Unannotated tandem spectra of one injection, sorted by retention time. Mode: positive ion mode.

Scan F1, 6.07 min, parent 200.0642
157.028 | 0.15
158.002 | 0.11
159.036 | 0.16
159.112 | 0.10
168.043 | 1.00
173.056 | 0.15
176.039 | 0.16
176.974 | 0.18
177.048 | 0.90
182.060 | 0.12
184.982 | 0.10
185.042 | 0.09
186.055 | 0.30
189.054 | 0.12
191.107 | 0.13
193.066 | 0.11
194.987 | 0.20
195.045 | 0.10

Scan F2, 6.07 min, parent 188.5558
115.049 | 0.19
131.045 | 1.00
133.058 | 0.11
156.090 | 0.08
159.043 | 0.12
175.132 | 0.27
176.045 | 0.17
177.050 | 0.53
178.996 | 0.19
183.026 | 0.10
185.044 | 0.24
185.069 | 0.12

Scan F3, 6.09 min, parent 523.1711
265.082 | 1.00
266.085 | 0.15
281.077 | 0.20
299.088 | 0.06

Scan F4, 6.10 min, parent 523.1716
265.082 | 1.00
266.085 | 0.15
281.077 | 0.19
299.088 | 0.07

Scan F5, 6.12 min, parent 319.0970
205.048 | 0.04
217.051 | 0.05
226.062 | 0.04
243.062 | 0.05
259.097 | 0.28
260.099 | 0.05
278.072 | 0.12
281.078 | 0.14
287.076 | 0.34
296.080 | 1.00
297.083 | 0.06
299.087 | 0.07
305.086 | 0.93
306.087 | 0.07
308.089 | 0.05
315.052 | 0.04
317.096 | 0.06

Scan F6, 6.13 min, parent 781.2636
259.094 | 0.14
265.082 | 1.00
266.087 | 0.17
281.078 | 0.52
287.077 | 0.15
296.081 | 0.27
299.089 | 0.13
333.063 | 0.09
399.118 | 0.08
416.119 | 0.48
417.122 | 0.08
425.127 | 0.08
523.174 | 0.16
528.167 | 0.18
528.660 | 0.08
536.160 | 0.38
536.661 | 0.23
539.167 | 0.14

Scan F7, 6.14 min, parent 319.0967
176.041 | 0.06
205.049 | 0.07
241.085 | 0.08
243.069 | 0.07
259.094 | 0.31
260.100 | 0.12
278.069 | 0.23
281.076 | 0.30
287.073 | 0.39
296.079 | 0.99
297.083 | 0.08
299.089 | 0.06
305.033 | 0.07
305.085 | 1.00
307.809 | 0.06
308.093 | 0.06
315.058 | 0.11
317.097 | 0.06

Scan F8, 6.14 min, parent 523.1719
259.096 | 0.11
260.099 | 0.09
261.099 | 0.06
265.083 | 1.00
266.083 | 0.15
281.077 | 0.27
282.079 | 0.04
287.072 | 0.14
296.079 | 0.14
299.083 | 0.05
401.125 | 0.05
410.128 | 0.05
416.121 | 0.11
521.155 | 0.07

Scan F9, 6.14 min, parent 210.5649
148.049 | 0.10
158.028 | 0.06
167.035 | 0.28
176.041 | 0.88
185.046 | 1.00
188.051 | 0.06
194.050 | 0.29
197.059 | 0.15
199.055 | 0.08
208.059 | 0.31

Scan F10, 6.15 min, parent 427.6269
205.044 | 0.05
241.088 | 0.07
259.095 | 0.19
272.056 | 0.06
278.071 | 0.11
287.075 | 0.25
288.076 | 0.06
296.079 | 0.53
297.082 | 0.08
305.083 | 0.14
333.064 | 0.21
334.067 | 0.06
361.061 | 0.10
379.069 | 0.21
407.119 | 0.08
416.121 | 1.00
417.134 | 0.06
425.127 | 0.29

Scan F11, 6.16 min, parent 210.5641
84.086 | 0.07
133.978 | 0.11
140.014 | 0.07
155.053 | 0.06
161.019 | 0.06
172.965 | 0.07
174.039 | 0.06
176.039 | 1.00
179.045 | 0.08
185.046 | 0.77
185.215 | 0.08
188.044 | 0.15
194.050 | 0.45
197.054 | 0.17
199.058 | 0.22
208.016 | 0.05
208.061 | 0.62
209.042 | 0.06

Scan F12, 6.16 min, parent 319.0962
172.084 | 0.10
198.064 | 0.10
199.078 | 0.13
226.065 | 0.10
259.095 | 0.74
267.055 | 0.15
274.057 | 0.09
278.070 | 0.13
278.896 | 0.12
281.076 | 0.60
287.068 | 0.30
291.074 | 0.12
293.891 | 0.12
296.080 | 1.00
299.094 | 0.22
305.086 | 0.72
306.087 | 0.13
317.092 | 0.17

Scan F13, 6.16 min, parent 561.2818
81.030 | 0.19
83.009 | 0.06
164.150 | 0.10
205.048 | 0.09
243.172 | 0.18
244.180 | 0.06
259.094 | 0.56
260.102 | 0.09
281.074 | 0.06
300.123 | 0.08
301.128 | 0.06
303.155 | 0.09
303.191 | 1.00
304.147 | 0.16
304.196 | 0.13
337.099 | 0.07
412.953 | 0.06
506.651 | 0.06

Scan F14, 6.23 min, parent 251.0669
84.043 | 0.14
107.050 | 0.14
152.956 | 0.15
164.913 | 0.14
170.988 | 0.13
177.047 | 0.20
181.029 | 0.15
183.059 | 0.13
187.042 | 0.17
193.125 | 0.13
211.061 | 0.13
211.990 | 0.13
213.063 | 0.15
218.069 | 0.14
234.153 | 0.13
240.044 | 0.16
241.944 | 0.12
251.064 | 1.00

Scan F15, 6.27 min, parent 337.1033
84.965 | 0.05
123.966 | 0.05
136.932 | 0.04
159.115 | 0.06
191.022 | 0.05
235.169 | 0.04
287.982 | 0.05
288.071 | 0.08
294.918 | 0.11
297.083 | 0.07
301.133 | 0.05
310.907 | 0.07
312.926 | 0.15
313.044 | 0.06
314.895 | 0.05
322.855 | 0.04
330.912 | 0.04
337.104 | 1.00

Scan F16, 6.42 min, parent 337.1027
111.040 | 0.07
167.023 | 0.07
189.013 | 0.08
199.140 | 0.07
216.944 | 0.07
240.103 | 0.12
259.097 | 0.07
261.028 | 0.06
263.883 | 0.06
263.927 | 0.06
290.905 | 0.07
306.101 | 0.08
308.905 | 0.14
312.930 | 0.07
314.927 | 0.06
324.281 | 0.09
327.145 | 0.07
337.105 | 1.00

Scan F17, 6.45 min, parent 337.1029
110.062 | 0.12
120.981 | 0.14
141.086 | 0.10
147.113 | 0.12
166.025 | 0.11
188.105 | 0.11
193.122 | 0.11
201.163 | 0.12
217.077 | 0.10
222.907 | 0.14
251.902 | 0.12
293.121 | 0.11
312.913 | 0.17
327.049 | 0.15
335.077 | 0.11
335.185 | 0.12
335.221 | 0.31
337.102 | 1.00

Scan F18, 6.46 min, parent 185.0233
97.104 | 0.09
132.050 | 0.08
142.982 | 0.11
143.979 | 0.11
149.038 | 0.10
153.990 | 0.10
156.974 | 0.09
161.034 | 0.49
164.058 | 0.18
170.039 | 1.00
170.114 | 0.10
172.962 | 0.14
174.917 | 0.09
174.971 | 0.26
178.177 | 0.04
179.047 | 0.20
181.014 | 0.07

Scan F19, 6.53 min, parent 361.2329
125.053 | 0.07
143.060 | 0.06
162.880 | 0.06
194.968 | 0.06
204.999 | 0.05
231.892 | 0.06
259.166 | 0.46
260.172 | 0.06
273.949 | 0.10
278.089 | 0.06
278.918 | 0.06
288.901 | 0.06
292.949 | 0.06
329.894 | 0.06
339.886 | 0.06
341.241 | 0.05
350.973 | 0.05
361.237 | 1.00

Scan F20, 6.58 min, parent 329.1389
131.072 | 0.15
149.057 | 0.49
155.082 | 0.25
161.905 | 0.13
171.087 | 0.14
199.030 | 0.13
199.071 | 0.20
227.071 | 1.00
239.071 | 0.16
245.040 | 0.17
245.081 | 0.51
271.101 | 0.18
274.783 | 0.13
296.908 | 0.21
297.107 | 0.13
308.911 | 0.14
327.157 | 0.33
329.137 | 0.18

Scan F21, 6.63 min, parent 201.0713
140.960 | 0.13
148.048 | 0.11
149.034 | 0.11
156.037 | 0.13
163.039 | 0.12
163.211 | 0.13
168.110 | 0.12
169.053 | 0.15
176.982 | 0.14
177.133 | 0.13
178.054 | 0.95
180.791 | 0.15
187.061 | 1.00
192.016 | 0.11
194.990 | 0.16
195.048 | 0.12
198.054 | 0.12
201.069 | 0.66

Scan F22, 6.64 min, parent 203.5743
149.035 | 0.04
178.055 | 0.29
187.059 | 0.13
190.062 | 0.29
192.067 | 0.29
199.073 | 0.12
201.041 | 0.06
201.072 | 1.00
202.072 | 0.06

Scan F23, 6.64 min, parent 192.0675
128.022 | 0.05
135.042 | 0.05
142.030 | 0.08
151.050 | 0.05
155.085 | 0.04
169.048 | 0.12
169.096 | 0.05
178.057 | 1.00
178.159 | 0.07
179.058 | 0.06
184.053 | 0.08
184.212 | 0.05
185.102 | 0.04
187.060 | 0.51
188.847 | 0.05
190.064 | 0.45
192.065 | 0.14

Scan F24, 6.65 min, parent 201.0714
116.000 | 0.09
132.033 | 0.07
134.017 | 0.08
140.030 | 0.08
153.975 | 0.07
169.049 | 0.19
176.943 | 0.10
176.973 | 0.17
178.056 | 0.91
178.210 | 0.08
187.059 | 1.00
189.076 | 0.10
190.062 | 0.10
192.011 | 0.08
192.069 | 0.15
194.988 | 0.08
195.082 | 0.07
201.072 | 0.50

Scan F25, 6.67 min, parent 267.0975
98.977 | 0.02
125.990 | 0.02
136.111 | 0.03
168.057 | 0.02
180.062 | 0.02
186.184 | 0.03
201.081 | 0.02
203.121 | 0.01
203.837 | 0.02
205.017 | 0.02
211.131 | 0.02
217.923 | 0.04
226.246 | 0.02
242.095 | 0.02
261.996 | 0.01
267.095 | 1.00

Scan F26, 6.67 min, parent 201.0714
114.968 | 0.07
147.986 | 0.06
149.039 | 0.05
158.965 | 0.05
159.051 | 0.04
160.050 | 0.05
176.979 | 0.05
178.055 | 1.00
186.043 | 0.05
187.061 | 0.47
189.775 | 0.04
190.064 | 0.08
192.071 | 0.05
201.073 | 0.26

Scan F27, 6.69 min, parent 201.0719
158.040 | 0.16
158.955 | 0.10
159.045 | 0.16
161.093 | 0.10
165.038 | 0.15
176.961 | 0.39
176.978 | 0.47
178.001 | 0.17
178.058 | 1.00
179.058 | 0.13
187.037 | 0.24
187.065 | 0.38
190.069 | 0.20
192.048 | 0.20
192.164 | 0.10
194.987 | 0.16
195.051 | 0.10
201.071 | 0.59

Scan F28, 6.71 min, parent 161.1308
93.069 | 0.07
105.070 | 0.07
119.085 | 0.17
120.089 | 0.12
131.967 | 0.07
133.100 | 0.08
133.968 | 0.05
134.101 | 0.07
141.955 | 0.06
143.997 | 0.04
146.112 | 0.05
150.036 | 0.07
151.038 | 0.06
161.130 | 1.00

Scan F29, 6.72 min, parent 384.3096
105.068 | 0.26
119.082 | 0.12
161.100 | 0.12
161.129 | 1.00
162.099 | 0.12
206.974 | 0.14
243.982 | 0.12
285.119 | 0.14
299.902 | 0.12
303.056 | 0.12
323.182 | 0.12
345.252 | 0.12
346.244 | 0.12
356.882 | 0.14
362.841 | 0.15
368.900 | 0.14
379.068 | 0.25
384.307 | 0.13

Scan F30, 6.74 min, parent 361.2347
81.070 | 0.18
125.055 | 0.14
159.031 | 0.20
161.130 | 0.18
177.045 | 0.20
195.039 | 0.13
218.068 | 0.21
241.165 | 0.13
243.865 | 0.11
259.165 | 0.75
260.173 | 0.27
271.112 | 0.14
301.992 | 0.14
330.394 | 0.13
336.892 | 0.15
339.024 | 0.13
359.207 | 0.14
361.231 | 1.00

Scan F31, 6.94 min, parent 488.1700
173.096 | 0.08
210.842 | 0.10
244.060 | 0.56
245.063 | 0.10
272.055 | 0.59
273.056 | 0.11
368.888 | 0.08
439.509 | 0.09
440.394 | 0.10
446.860 | 0.13
464.869 | 0.10
464.908 | 0.14
465.874 | 0.10
470.163 | 0.13
471.188 | 0.22
472.196 | 0.09
472.975 | 0.09
488.171 | 1.00

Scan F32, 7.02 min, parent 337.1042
81.070 | 0.13
107.086 | 0.09
121.098 | 0.07
213.160 | 0.09
224.996 | 0.11
243.047 | 0.07
244.108 | 0.12
245.900 | 0.10
260.915 | 0.07
269.080 | 0.13
291.928 | 0.08
294.914 | 0.15
312.901 | 0.12
312.924 | 0.19
317.924 | 0.10
330.919 | 0.10
335.127 | 0.22
337.104 | 1.00

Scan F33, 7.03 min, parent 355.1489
95.086 | 0.10
233.083 | 0.12
257.082 | 0.10
263.009 | 0.10
289.091 | 0.09
306.904 | 0.10
308.900 | 0.14
320.794 | 0.09
328.047 | 0.11
330.121 | 0.09
333.907 | 0.10
340.055 | 0.10
342.073 | 0.13
344.058 | 0.10
349.076 | 0.10
353.102 | 0.11
353.264 | 0.14
355.152 | 1.00

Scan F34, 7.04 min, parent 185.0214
84.959 | 0.34
117.978 | 0.36
134.019 | 0.42
138.960 | 0.36
141.067 | 0.51
142.970 | 0.27
143.084 | 0.43
161.030 | 0.40
161.211 | 0.49
162.004 | 0.16
163.000 | 0.69
165.069 | 0.37
172.795 | 0.45
173.963 | 0.40
178.995 | 0.36
179.047 | 1.00
182.056 | 0.39

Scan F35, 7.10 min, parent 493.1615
160.989 | 0.11
173.143 | 0.09
228.837 | 0.07
251.068 | 0.08
265.078 | 0.15
320.219 | 0.15
331.292 | 0.12
346.888 | 0.07
353.194 | 0.07
379.817 | 0.08
394.917 | 0.07
406.839 | 0.09
408.357 | 0.10
420.178 | 0.07
434.125 | 0.08
457.408 | 0.07
460.058 | 0.09
493.163 | 1.00

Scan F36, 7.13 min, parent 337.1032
152.958 | 0.09
161.133 | 0.09
163.159 | 0.08
175.027 | 0.06
183.058 | 0.11
199.180 | 0.10
217.158 | 0.08
249.932 | 0.08
250.162 | 0.07
252.871 | 0.05
270.908 | 0.05
287.913 | 0.07
290.896 | 0.12
295.930 | 0.09
304.915 | 0.06
308.901 | 0.05
310.910 | 0.10
337.105 | 1.00

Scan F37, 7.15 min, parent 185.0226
102.968 | 0.12
118.965 | 0.17
133.979 | 0.47
134.125 | 0.16
135.113 | 0.16
142.047 | 0.23
143.993 | 0.16
157.152 | 0.31
161.032 | 1.00
161.966 | 0.12
162.009 | 0.16
170.039 | 0.70
173.004 | 0.16
173.085 | 0.20
174.986 | 0.19
182.043 | 0.14

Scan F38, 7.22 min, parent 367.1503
212.916 | 0.05
219.131 | 0.05
229.096 | 0.05
243.098 | 0.05
251.112 | 0.04
286.907 | 0.04
290.907 | 0.06
303.847 | 0.04
305.199 | 0.05
315.309 | 0.05
315.926 | 0.05
331.031 | 0.05
337.086 | 0.04
350.389 | 0.04
353.878 | 0.05
364.034 | 0.04
365.139 | 0.12
367.153 | 1.00

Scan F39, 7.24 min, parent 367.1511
135.059 | 0.16
197.108 | 0.12
244.110 | 0.16
250.940 | 0.11
272.126 | 0.11
275.852 | 0.13
278.062 | 0.10
290.320 | 0.10
299.902 | 0.10
309.186 | 0.16
314.184 | 0.12
333.002 | 0.10
346.036 | 0.14
359.894 | 0.10
360.899 | 0.15
365.126 | 0.14
365.199 | 0.19
367.153 | 1.00

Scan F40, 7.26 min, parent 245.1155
121.060 | 0.06
152.064 | 0.06
160.046 | 0.09
184.077 | 0.11
186.102 | 0.06
187.035 | 0.08
188.064 | 0.12
188.972 | 0.09
190.048 | 0.08
200.040 | 0.06
204.074 | 0.07
205.905 | 0.07
211.076 | 0.07
214.953 | 0.08
224.930 | 0.07
230.092 | 0.12
231.059 | 0.09
245.117 | 1.00

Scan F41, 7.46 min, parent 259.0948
158.831 | 0.03
171.051 | 0.02
171.082 | 0.03
174.031 | 0.03
190.053 | 0.04
199.072 | 0.03
201.050 | 0.04
202.027 | 0.03
205.045 | 0.03
217.045 | 0.07
218.935 | 0.03
227.070 | 0.08
229.048 | 0.14
230.048 | 0.04
234.941 | 0.05
243.064 | 0.03
252.953 | 0.10
259.097 | 1.00

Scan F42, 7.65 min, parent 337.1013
142.074 | 0.06
158.957 | 0.05
265.003 | 0.07
274.887 | 0.06
276.893 | 0.06
288.892 | 0.06
289.864 | 0.08
299.896 | 0.07
300.224 | 0.13
308.907 | 0.13
312.892 | 0.06
315.152 | 0.05
324.916 | 0.05
333.005 | 0.04
333.092 | 0.18
333.855 | 0.09
334.997 | 0.04
337.102 | 1.00

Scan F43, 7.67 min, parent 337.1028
113.095 | 0.09
121.100 | 0.08
122.035 | 0.07
191.036 | 0.08
266.966 | 0.07
272.881 | 0.07
278.939 | 0.12
288.914 | 0.13
290.901 | 0.12
294.911 | 0.08
298.133 | 0.11
300.903 | 0.10
308.881 | 0.07
315.077 | 0.10
315.902 | 0.08
317.999 | 0.08
322.900 | 0.07
337.100 | 1.00

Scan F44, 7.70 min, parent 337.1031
125.022 | 0.11
188.084 | 0.08
221.141 | 0.10
229.082 | 0.08
230.927 | 0.11
240.895 | 0.10
278.133 | 0.10
279.010 | 0.09
299.000 | 0.07
304.933 | 0.10
307.887 | 0.12
315.075 | 0.10
315.154 | 0.16
323.049 | 0.08
331.897 | 0.10
331.941 | 0.08
333.073 | 0.09
337.103 | 1.00

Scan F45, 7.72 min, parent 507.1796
123.078 | 0.04
130.086 | 0.06
179.982 | 0.05
204.085 | 0.04
250.123 | 0.05
265.082 | 0.58
266.090 | 0.11
281.071 | 0.04
298.914 | 0.05
350.862 | 0.04
372.389 | 0.06
401.858 | 0.05
424.375 | 0.05
428.416 | 0.04
429.322 | 0.05
457.496 | 0.04
468.349 | 0.05
507.177 | 1.00

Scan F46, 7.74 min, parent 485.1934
131.050 | 0.12
154.942 | 0.08
172.952 | 0.11
189.053 | 1.00
190.056 | 0.11
200.945 | 0.09
203.067 | 0.16
215.067 | 0.11
218.957 | 0.09
229.084 | 0.12
243.101 | 0.09
283.132 | 0.17
309.154 | 0.08
363.082 | 0.07
377.099 | 0.32
378.100 | 0.17
464.870 | 0.09
485.197 | 0.63

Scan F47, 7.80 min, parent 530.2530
131.047 | 0.11
189.053 | 1.00
190.056 | 0.13
203.069 | 0.31
204.073 | 0.05
217.085 | 0.07
229.086 | 0.10
255.100 | 0.15
269.113 | 0.09
283.133 | 0.40
284.135 | 0.05
363.087 | 0.08
377.103 | 0.17
485.123 | 0.05
485.194 | 0.80
486.197 | 0.32
487.207 | 0.07
530.252 | 0.27

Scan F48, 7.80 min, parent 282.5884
131.042 | 0.07
137.035 | 0.04
168.092 | 0.05
186.054 | 0.09
189.057 | 0.09
200.930 | 0.05
210.066 | 0.12
222.930 | 0.07
225.092 | 0.05
253.180 | 0.05
259.065 | 0.08
261.074 | 0.08
262.075 | 0.46
262.294 | 0.08
271.016 | 0.04
271.079 | 1.00
272.086 | 0.07
280.084 | 0.77

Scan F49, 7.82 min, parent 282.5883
149.047 | 0.05
168.047 | 0.05
177.049 | 0.05
185.089 | 0.05
189.050 | 0.10
203.070 | 0.06
210.061 | 0.05
221.011 | 0.05
225.091 | 0.05
233.069 | 0.05
236.058 | 0.05
240.934 | 0.11
243.100 | 0.07
262.075 | 0.27
264.905 | 0.05
271.078 | 1.00
272.065 | 0.09
280.084 | 0.27

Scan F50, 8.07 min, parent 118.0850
76.933 | 0.09
91.052 | 0.12
104.029 | 0.09
118.084 | 1.00

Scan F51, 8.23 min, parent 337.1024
115.075 | 0.10
120.058 | 0.11
175.112 | 0.13
178.078 | 0.19
221.925 | 0.10
222.194 | 0.08
234.146 | 0.73
254.868 | 0.11
261.224 | 0.09
261.947 | 0.09
290.912 | 0.15
290.933 | 0.17
308.908 | 0.16
311.922 | 0.12
319.890 | 0.09
330.913 | 0.09
335.120 | 0.09
337.102 | 1.00

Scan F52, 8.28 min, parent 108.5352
86.505 | 0.11
97.514 | 0.35
98.013 | 0.12
98.511 | 1.00
100.132 | 0.05
106.530 | 0.10

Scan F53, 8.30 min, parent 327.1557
136.047 | 0.12
185.908 | 0.10
198.078 | 0.09
211.071 | 0.12
215.070 | 0.08
226.059 | 0.12
227.925 | 0.09
239.055 | 0.20
240.074 | 0.15
246.882 | 0.09
252.104 | 0.09
271.092 | 0.70
272.053 | 0.08
280.933 | 0.09
281.066 | 0.10
282.912 | 0.10
290.891 | 0.09
327.154 | 1.00

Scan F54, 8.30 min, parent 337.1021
165.050 | 0.14
177.055 | 0.11
199.060 | 0.12
203.130 | 0.14
209.065 | 0.13
221.009 | 0.11
223.087 | 0.14
234.154 | 0.11
240.302 | 0.11
261.904 | 0.13
281.785 | 0.10
287.065 | 0.12
295.919 | 0.16
296.328 | 0.13
299.904 | 0.20
308.894 | 0.17
310.897 | 0.13
337.103 | 1.00

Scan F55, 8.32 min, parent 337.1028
137.129 | 0.07
159.114 | 0.07
175.107 | 0.11
177.040 | 0.10
178.080 | 0.07
223.019 | 0.06
249.181 | 0.08
269.078 | 0.09
277.925 | 0.08
278.067 | 0.08
299.899 | 0.08
301.377 | 0.08
308.900 | 0.12
311.878 | 0.08
314.108 | 0.07
316.089 | 0.10
317.936 | 0.08
337.099 | 1.00

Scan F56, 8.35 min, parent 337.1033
93.063 | 0.12
130.078 | 0.14
165.007 | 0.11
175.109 | 0.25
178.060 | 0.07
229.085 | 0.08
234.145 | 0.51
235.152 | 0.08
242.893 | 0.08
277.876 | 0.13
279.897 | 0.13
298.895 | 0.14
304.143 | 0.11
310.987 | 0.17
315.110 | 0.09
331.392 | 0.08
335.297 | 0.07
337.105 | 1.00

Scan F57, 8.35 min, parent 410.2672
109.097 | 0.12
122.027 | 0.13
164.099 | 0.12
180.059 | 0.65
225.890 | 0.12
299.911 | 0.12
308.916 | 0.11
310.935 | 0.11
320.883 | 0.10
348.390 | 0.14
358.953 | 0.12
359.250 | 0.12
367.366 | 0.13
370.879 | 0.27
386.820 | 0.14
389.912 | 0.12
398.860 | 0.11
410.265 | 1.00

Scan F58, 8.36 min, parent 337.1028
147.078 | 0.12
171.112 | 0.18
172.953 | 0.11
175.109 | 0.25
213.069 | 0.13
230.929 | 0.12
233.900 | 0.11
234.147 | 1.00
235.145 | 0.18
252.929 | 0.11
265.144 | 0.12
285.068 | 0.13
303.060 | 0.18
306.889 | 0.14
311.359 | 0.11
318.054 | 0.11
328.893 | 0.14
337.106 | 0.49

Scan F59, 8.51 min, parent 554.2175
229.079 | 0.02
252.061 | 0.02
267.051 | 0.03
268.055 | 0.02
277.084 | 0.02
283.052 | 0.03
292.089 | 0.02
296.089 | 0.03
308.063 | 0.03
310.071 | 0.03
310.107 | 0.26
311.109 | 0.06
324.074 | 0.02
338.034 | 0.02
338.101 | 0.30
340.118 | 0.02
501.836 | 0.02
554.217 | 1.00

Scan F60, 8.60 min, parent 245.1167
142.024 | 0.16
163.004 | 0.11
165.926 | 0.08
186.096 | 0.15
187.037 | 0.17
189.055 | 0.30
200.943 | 0.11
204.947 | 0.13
210.914 | 0.10
220.028 | 0.08
221.147 | 0.08
227.120 | 0.11
229.089 | 0.14
230.935 | 0.09
231.090 | 0.10
232.985 | 0.15
239.943 | 0.23
245.113 | 1.00

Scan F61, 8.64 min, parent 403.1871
152.944 | 0.13
229.048 | 0.15
229.085 | 0.09
253.951 | 0.12
299.903 | 0.14
320.886 | 0.13
335.924 | 0.10
347.860 | 0.14
350.197 | 0.14
352.342 | 0.15
366.453 | 0.12
370.685 | 0.10
371.870 | 0.09
378.966 | 0.09
381.048 | 0.11
384.846 | 0.13
399.969 | 0.10
403.190 | 1.00

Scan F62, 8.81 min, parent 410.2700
96.081 | 0.05
121.028 | 0.46
122.030 | 0.09
164.069 | 0.07
180.062 | 0.43
205.192 | 0.05
323.055 | 0.05
339.883 | 0.05
342.218 | 0.10
348.929 | 0.05
350.860 | 0.06
367.197 | 0.07
370.889 | 0.06
372.890 | 0.09
387.023 | 0.09
388.881 | 0.05
388.928 | 0.07
410.266 | 1.00

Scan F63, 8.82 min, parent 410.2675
86.013 | 0.04
121.027 | 0.52
122.031 | 0.05
141.024 | 0.05
152.041 | 0.04
164.071 | 0.10
180.064 | 0.26
221.174 | 0.04
223.184 | 0.04
263.868 | 0.04
330.890 | 0.04
351.875 | 0.04
365.842 | 0.04
370.039 | 0.04
370.872 | 0.05
386.846 | 0.04
388.889 | 0.05
410.270 | 1.00

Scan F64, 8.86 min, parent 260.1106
135.080 | 0.41
161.064 | 0.32
168.060 | 0.31
176.039 | 0.46
188.045 | 0.33
189.056 | 0.65
190.061 | 0.68
200.149 | 0.36
203.062 | 0.35
205.043 | 0.42
212.954 | 0.33
213.056 | 0.48
216.925 | 0.35
217.049 | 0.50
228.093 | 0.80
229.046 | 0.92
229.092 | 0.36
237.095 | 1.00

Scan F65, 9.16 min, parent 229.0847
111.050 | 0.02
131.045 | 0.03
147.042 | 0.03
152.055 | 0.03
155.083 | 0.03
169.052 | 0.03
175.037 | 0.19
187.036 | 0.03
187.079 | 0.04
188.045 | 0.02
189.054 | 0.03
192.957 | 0.03
201.054 | 0.04
208.061 | 0.03
211.071 | 0.09
213.052 | 0.06
214.062 | 0.04
229.086 | 1.00

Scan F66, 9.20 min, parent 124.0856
84.956 | 0.03
124.086 | 1.00

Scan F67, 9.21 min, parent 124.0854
83.019 | 0.03
84.962 | 0.05
100.021 | 0.04
124.085 | 1.00

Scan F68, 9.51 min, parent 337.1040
135.110 | 0.14
151.060 | 0.07
176.027 | 0.10
220.902 | 0.19
230.935 | 0.07
238.951 | 0.07
242.911 | 0.11
247.995 | 0.10
265.127 | 0.10
279.082 | 0.08
286.881 | 0.11
290.907 | 0.14
296.985 | 0.10
308.909 | 0.17
311.935 | 0.11
314.916 | 0.12
335.199 | 0.14
337.107 | 1.00

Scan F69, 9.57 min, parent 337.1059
220.138 | 0.10
229.081 | 0.08
230.868 | 0.08
248.888 | 0.09
249.069 | 0.09
269.175 | 0.09
285.917 | 0.10
290.017 | 0.07
298.915 | 0.06
301.982 | 0.08
308.902 | 0.07
309.909 | 0.20
320.879 | 0.09
324.016 | 0.08
327.876 | 0.09
333.865 | 0.10
335.220 | 0.10
337.104 | 1.00

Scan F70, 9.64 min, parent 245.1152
148.897 | 0.08
151.003 | 0.12
174.061 | 0.09
175.946 | 0.10
186.099 | 0.12
189.047 | 0.12
203.069 | 0.09
212.140 | 0.29
214.056 | 0.07
216.849 | 0.09
219.075 | 0.14
220.911 | 0.19
221.148 | 0.19
224.155 | 0.08
230.933 | 0.12
245.113 | 1.00

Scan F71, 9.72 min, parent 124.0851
79.019 | 0.03
84.959 | 0.06
100.033 | 0.06
102.955 | 0.02
109.036 | 0.04
124.085 | 1.00

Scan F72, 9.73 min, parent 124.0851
84.958 | 0.12
100.027 | 0.03
102.969 | 0.02
107.062 | 0.03
109.030 | 0.05
115.967 | 0.04
116.973 | 0.04
124.085 | 1.00

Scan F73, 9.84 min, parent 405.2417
163.144 | 0.13
189.055 | 1.00
190.056 | 0.15
203.061 | 0.14
213.052 | 0.15
215.068 | 0.14
243.101 | 0.39
255.099 | 0.77
257.115 | 0.14
269.121 | 0.41
281.111 | 0.14
283.134 | 0.19
293.115 | 0.22
295.126 | 0.19
296.882 | 0.15
309.140 | 0.19
372.196 | 0.14
405.239 | 0.92

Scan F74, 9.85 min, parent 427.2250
173.001 | 0.12
188.919 | 0.12
227.849 | 0.15
259.117 | 0.14
281.985 | 0.14
288.884 | 0.14
291.018 | 0.16
305.115 | 0.16
310.837 | 0.15
324.898 | 0.14
325.211 | 0.13
338.887 | 0.23
381.208 | 0.16
383.670 | 0.16
390.352 | 0.15
400.974 | 0.17
414.498 | 0.16
427.226 | 1.00

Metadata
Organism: Citrus sinensis
Acquired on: maXis 4G
Preparation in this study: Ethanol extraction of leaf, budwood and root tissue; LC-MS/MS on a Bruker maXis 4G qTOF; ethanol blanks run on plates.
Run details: genotype: rootstock Sour Orange; health: Survivor; disease rating: 2; material: Budwood; strain: Parson Brown scion; extract: ethanol; setting: orchard grove
Project: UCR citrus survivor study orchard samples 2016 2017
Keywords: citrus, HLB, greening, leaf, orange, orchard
